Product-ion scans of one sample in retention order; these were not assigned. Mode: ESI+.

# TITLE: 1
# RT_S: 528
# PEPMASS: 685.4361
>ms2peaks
685.436 [100%]

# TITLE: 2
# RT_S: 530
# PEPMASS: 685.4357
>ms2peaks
685.436 [100%]

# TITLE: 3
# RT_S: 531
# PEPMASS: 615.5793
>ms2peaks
107.966 [3%]
123.043 [2%]
176.067 [3%]
179.069 [2%]
193.118 [2%]
197.078 [2%]
209.079 [2%]
237.109 [2%]
255.118 [2%]
285.129 [2%]
353.151 [2%]
612.414 [2%]
612.545 [2%]
613.332 [2%]
613.463 [2%]
613.504 [2%]
615.581 [100%]

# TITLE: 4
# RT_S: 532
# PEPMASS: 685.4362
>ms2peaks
685.436 [100%]

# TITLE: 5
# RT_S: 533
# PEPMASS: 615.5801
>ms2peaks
107.967 [3%]
176.066 [2%]
197.081 [2%]
283.131 [2%]
311.147 [2%]
613.571 [3%]
615.581 [100%]

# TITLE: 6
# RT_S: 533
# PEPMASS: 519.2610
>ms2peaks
162.054 [5%]
176.068 [8%]
181.086 [5%]
337.108 [3%]
517.272 [3%]
517.377 [10%]
519.261 [100%]

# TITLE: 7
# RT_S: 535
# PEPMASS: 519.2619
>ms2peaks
123.042 [8%]
175.039 [3%]
176.070 [11%]
517.371 [10%]
519.262 [100%]

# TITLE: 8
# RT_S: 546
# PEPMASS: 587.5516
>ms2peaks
71.985 [3%]
107.967 [6%]
135.003 [3%]
162.056 [7%]
184.890 [7%]
196.993 [5%]
222.170 [3%]
237.111 [3%]
253.106 [3%]
318.921 [7%]
323.146 [3%]
355.920 [3%]
361.939 [3%]
519.267 [12%]
561.921 [4%]
563.927 [4%]
565.912 [7%]
579.925 [8%]
585.537 [19%]
587.549 [100%]

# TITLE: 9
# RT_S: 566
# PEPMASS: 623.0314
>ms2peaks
331.954 [5%]
351.960 [5%]
393.970 [13%]
413.978 [8%]
415.971 [10%]
455.986 [14%]
475.993 [20%]
477.988 [29%]
540.008 [80%]
541.010 [8%]
558.018 [24%]
623.032 [100%]

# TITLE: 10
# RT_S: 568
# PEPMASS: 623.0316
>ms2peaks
289.942 [6%]
331.952 [8%]
351.960 [5%]
393.971 [16%]
413.982 [8%]
415.971 [13%]
455.988 [17%]
457.984 [4%]
475.992 [17%]
477.990 [28%]
540.006 [83%]
541.009 [9%]
558.016 [34%]
559.019 [4%]
623.032 [100%]

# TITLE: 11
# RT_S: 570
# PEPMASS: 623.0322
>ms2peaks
289.944 [6%]
331.955 [9%]
351.961 [6%]
353.956 [5%]
393.971 [17%]
413.979 [8%]
415.973 [11%]
455.986 [17%]
457.986 [4%]
475.994 [18%]
477.989 [34%]
540.006 [84%]
541.008 [11%]
558.016 [29%]
623.032 [100%]

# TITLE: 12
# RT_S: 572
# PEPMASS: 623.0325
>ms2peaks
289.943 [4%]
331.953 [6%]
351.962 [5%]
353.957 [4%]
393.971 [15%]
413.976 [9%]
415.974 [11%]
455.989 [13%]
457.983 [5%]
475.993 [15%]
477.989 [31%]
540.006 [78%]
541.009 [9%]
558.015 [28%]
623.031 [100%]

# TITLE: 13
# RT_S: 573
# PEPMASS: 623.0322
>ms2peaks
289.941 [4%]
331.955 [8%]
351.959 [6%]
393.971 [14%]
413.977 [10%]
415.974 [10%]
455.989 [13%]
457.983 [4%]
475.993 [15%]
477.990 [28%]
540.006 [77%]
541.007 [8%]
558.018 [26%]
559.020 [4%]
623.032 [100%]

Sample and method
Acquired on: impact HD
Run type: pooled QC
Project: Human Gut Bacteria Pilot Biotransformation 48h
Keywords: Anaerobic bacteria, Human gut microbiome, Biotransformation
